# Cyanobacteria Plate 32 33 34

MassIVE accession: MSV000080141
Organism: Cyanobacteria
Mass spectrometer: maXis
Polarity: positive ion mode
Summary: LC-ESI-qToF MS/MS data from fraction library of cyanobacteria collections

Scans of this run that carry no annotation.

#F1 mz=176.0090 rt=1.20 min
97.996 = 0.05 | 99.989 = 0.03 | 101.003 = 0.07 | 106.999 = 0.17 | 116.005 = 1.00 | 117.002 = 0.16 | 118.000 = 0.07 | 120.002 = 0.03 | 125.010 = 0.15 | 126.008 = 0.03 | 137.002 = 0.19 | 138.002 = 0.04 | 138.998 = 0.03 | 139.993 = 0.03 | 146.007 = 0.39 | 147.006 = 0.13 | 148.002 = 0.04

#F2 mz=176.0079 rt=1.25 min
97.995 = 0.15 | 101.002 = 0.12 | 106.999 = 0.46 | 107.992 = 0.09 | 116.006 = 1.00 | 119.998 = 0.09 | 125.009 = 0.34 | 126.009 = 0.05 | 137.002 = 0.13 | 138.000 = 0.16 | 138.999 = 0.06 | 146.007 = 0.55 | 147.004 = 0.13

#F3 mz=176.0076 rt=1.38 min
97.995 = 0.17 | 101.001 = 0.04 | 106.999 = 0.27 | 107.998 = 0.05 | 108.992 = 0.04 | 116.005 = 1.00 | 117.003 = 0.12 | 118.000 = 0.10 | 125.009 = 0.33 | 137.001 = 0.18 | 146.007 = 0.53 | 147.004 = 0.10

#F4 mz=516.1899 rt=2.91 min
163.100 = 0.08 | 212.990 = 0.31 | 213.995 = 0.08 | 214.989 = 0.33 | 242.018 = 0.82 | 243.019 = 0.15 | 244.015 = 1.00 | 245.017 = 0.16 | 254.000 = 0.08 | 270.012 = 0.44 | 272.010 = 0.35 | 298.009 = 0.32 | 299.011 = 0.11 | 300.005 = 0.46 | 301.007 = 0.08 | 383.095 = 0.39 | 384.100 = 0.09 | 385.094 = 0.67 | 386.096 = 0.09 | 401.108 = 0.22 | 402.113 = 0.09 | 403.104 = 0.39

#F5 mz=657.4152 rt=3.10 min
100.112 = 0.33 | 101.116 = 0.03 | 114.093 = 0.02 | 128.107 = 0.02 | 142.089 = 0.02 | 185.165 = 0.12 | 186.165 = 0.04 | 210.149 = 0.14 | 211.154 = 0.03 | 213.162 = 0.13 | 214.166 = 0.03 | 227.174 = 0.04 | 315.193 = 0.02 | 340.260 = 1.00 | 340.850 = 0.02 | 341.264 = 0.16 | 342.269 = 0.05 | 351.215 = 0.02 | 439.330 = 0.04 | 453.343 = 0.46 | 454.345 = 0.14 | 455.344 = 0.04

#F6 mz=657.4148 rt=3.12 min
100.111 = 0.27 | 101.116 = 0.05 | 142.085 = 0.09 | 185.166 = 0.16 | 186.171 = 0.03 | 210.149 = 0.21 | 211.151 = 0.03 | 213.159 = 0.24 | 214.166 = 0.05 | 241.192 = 0.04 | 255.105 = 0.04 | 326.244 = 0.03 | 340.259 = 1.00 | 341.264 = 0.20 | 342.217 = 0.18 | 343.217 = 0.05 | 439.327 = 0.36 | 440.333 = 0.07 | 453.344 = 0.60 | 454.346 = 0.16 | 455.346 = 0.04 | 655.385 = 0.03

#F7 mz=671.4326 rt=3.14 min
100.112 = 0.38 | 101.115 = 0.03 | 142.089 = 0.03 | 199.182 = 0.10 | 210.149 = 0.09 | 227.176 = 0.18 | 228.179 = 0.04 | 241.189 = 0.03 | 301.154 = 0.03 | 312.255 = 0.03 | 320.235 = 0.02 | 342.216 = 0.06 | 354.214 = 0.03 | 354.275 = 1.00 | 355.279 = 0.19 | 356.280 = 0.05 | 453.341 = 0.14 | 454.349 = 0.06 | 467.358 = 0.79 | 468.362 = 0.19 | 469.367 = 0.06 | 671.427 = 0.04

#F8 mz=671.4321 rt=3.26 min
100.112 = 0.23 | 101.115 = 0.01 | 142.086 = 0.01 | 185.165 = 0.13 | 186.166 = 0.02 | 210.149 = 0.09 | 213.160 = 0.12 | 214.162 = 0.02 | 241.191 = 0.01 | 340.261 = 1.00 | 341.263 = 0.21 | 342.265 = 0.03 | 453.344 = 0.50 | 454.347 = 0.13 | 455.347 = 0.02

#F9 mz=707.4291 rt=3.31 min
207.100 = 0.08 | 481.266 = 0.11 | 649.344 = 0.05 | 650.347 = 0.07 | 707.427 = 1.00

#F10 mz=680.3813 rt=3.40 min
100.111 = 0.08 | 171.108 = 0.05 | 233.157 = 0.08 | 295.084 = 0.08 | 335.176 = 0.07 | 336.187 = 0.08 | 349.109 = 0.05 | 354.272 = 0.25 | 367.245 = 0.08 | 371.181 = 0.05 | 467.246 = 0.06 | 549.283 = 0.07 | 567.297 = 0.14 | 568.315 = 0.08 | 596.314 = 0.06 | 680.379 = 1.00

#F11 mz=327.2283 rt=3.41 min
100.114 = 0.13 | 132.100 = 0.21 | 137.059 = 0.12 | 150.120 = 0.20 | 164.117 = 0.08 | 168.139 = 0.17 | 169.135 = 0.08 | 173.032 = 0.07 | 186.148 = 0.23 | 188.052 = 1.00 | 189.055 = 0.06 | 196.134 = 0.28 | 205.079 = 0.41 | 206.083 = 0.07 | 210.147 = 0.06 | 214.145 = 0.53 | 215.146 = 0.08 | 264.159 = 0.07 | 277.182 = 0.17 | 299.234 = 0.12 | 307.225 = 0.10 | 327.228 = 0.27

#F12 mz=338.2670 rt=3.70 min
127.073 = 0.05 | 198.135 = 0.05 | 263.161 = 1.00 | 264.169 = 0.05 | 279.123 = 0.05 | 297.142 = 0.05 | 313.110 = 0.06 | 315.150 = 0.10 | 336.221 = 0.06 | 338.267 = 0.26

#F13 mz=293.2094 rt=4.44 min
218.200 = 0.05 | 253.219 = 0.09 | 275.199 = 0.07 | 277.175 = 0.05 | 293.208 = 1.00

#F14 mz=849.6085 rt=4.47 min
291.162 = 0.35 | 292.173 = 0.05 | 309.130 = 0.05 | 309.173 = 1.00 | 310.175 = 0.21 | 312.177 = 0.04 | 315.192 = 0.07 | 327.186 = 0.57 | 328.187 = 0.09 | 329.198 = 0.04 | 332.193 = 0.03 | 345.198 = 0.13 | 346.208 = 0.04 | 543.368 = 0.04 | 578.409 = 0.03 | 579.392 = 0.94 | 580.397 = 0.38 | 581.400 = 0.10

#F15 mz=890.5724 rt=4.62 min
427.229 = 0.06 | 456.312 = 0.06 | 487.288 = 0.06 | 612.417 = 0.03 | 890.573 = 1.00

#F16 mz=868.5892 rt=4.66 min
100.113 = 0.08 | 222.185 = 0.18 | 250.180 = 1.00 | 251.181 = 0.16 | 252.187 = 0.08 | 363.265 = 0.27 | 364.270 = 0.04 | 589.433 = 0.58 | 589.515 = 0.06 | 590.433 = 0.35 | 591.444 = 0.05 | 674.482 = 0.07 | 675.488 = 0.08

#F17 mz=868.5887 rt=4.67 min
222.185 = 0.10 | 223.192 = 0.05 | 250.181 = 1.00 | 251.185 = 0.17 | 363.265 = 0.33 | 364.273 = 0.12 | 589.432 = 0.52 | 590.435 = 0.20 | 591.441 = 0.05 | 674.474 = 0.18 | 675.495 = 0.05

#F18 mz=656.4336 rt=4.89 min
325.172 = 0.05 | 343.177 = 0.10 | 344.179 = 0.06 | 393.279 = 0.15 | 506.364 = 0.06 | 575.368 = 0.09 | 656.433 = 1.00

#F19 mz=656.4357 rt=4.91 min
249.153 = 0.02 | 286.135 = 0.03 | 307.156 = 0.07 | 313.182 = 0.02 | 317.182 = 0.02 | 325.168 = 0.05 | 343.181 = 0.08 | 393.281 = 0.06 | 394.277 = 0.05 | 575.365 = 0.07 | 576.370 = 0.07 | 624.410 = 0.03 | 656.436 = 1.00

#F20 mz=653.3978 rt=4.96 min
286.138 = 0.27 | 337.103 = 0.43 | 363.217 = 1.00 | 385.194 = 0.62 | 386.205 = 0.54 | 575.356 = 0.33

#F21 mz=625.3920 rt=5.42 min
291.195 = 0.07 | 540.003 = 0.05 | 622.024 = 0.22 | 623.034 = 0.10 | 623.298 = 0.04 | 623.455 = 0.06 | 625.390 = 1.00

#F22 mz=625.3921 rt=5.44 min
287.140 = 0.03 | 375.203 = 0.04 | 622.030 = 0.11 | 622.436 = 0.05 | 623.036 = 0.09 | 623.327 = 0.03 | 625.389 = 1.00

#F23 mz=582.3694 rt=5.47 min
171.061 = 0.14 | 186.111 = 0.09 | 215.088 = 0.12 | 313.178 = 0.18 | 469.245 = 0.16 | 582.369 = 1.00

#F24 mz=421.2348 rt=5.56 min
233.131 = 0.05 | 421.237 = 1.00

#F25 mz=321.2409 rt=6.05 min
107.087 = 0.03 | 163.110 = 0.03 | 163.158 = 0.02 | 164.966 = 0.03 | 180.987 = 0.03 | 197.155 = 0.03 | 263.236 = 0.02 | 303.228 = 0.06 | 304.234 = 0.03 | 321.240 = 1.00

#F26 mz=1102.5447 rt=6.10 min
200.144 = 0.01 | 216.150 = 0.01 | 229.109 = 0.02 | 237.139 = 0.04 | 241.132 = 0.02 | 242.128 = 0.01 | 243.976 = 0.01 | 244.134 = 1.00 | 245.137 = 0.13 | 246.141 = 0.02 | 411.148 = 0.02 | 514.190 = 0.01 | 515.201 = 0.02 | 533.205 = 0.01 | 585.306 = 0.02 | 641.291 = 0.02 | 762.362 = 0.02 | 859.421 = 0.24 | 860.426 = 0.10 | 861.419 = 0.05 | 862.426 = 0.03 | 1102.545 = 0.10

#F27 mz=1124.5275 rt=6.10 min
1124.530 = 1.00 | 1124.727 = 0.07

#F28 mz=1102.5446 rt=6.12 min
182.116 = 0.02 | 237.143 = 0.03 | 241.126 = 0.02 | 242.136 = 0.02 | 244.134 = 1.00 | 245.137 = 0.20 | 246.140 = 0.03 | 383.156 = 0.01 | 411.151 = 0.04 | 462.307 = 0.02 | 544.240 = 0.02 | 597.307 = 0.01 | 629.275 = 0.01 | 641.290 = 0.01 | 643.295 = 0.01 | 762.378 = 0.03 | 859.420 = 0.27 | 860.418 = 0.15 | 861.423 = 0.07 | 862.426 = 0.02 | 1007.906 = 0.02 | 1102.545 = 0.11

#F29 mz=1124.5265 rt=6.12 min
1124.527 = 1.00 | 1124.679 = 0.07

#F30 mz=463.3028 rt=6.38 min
189.131 = 0.05 | 463.303 = 1.00
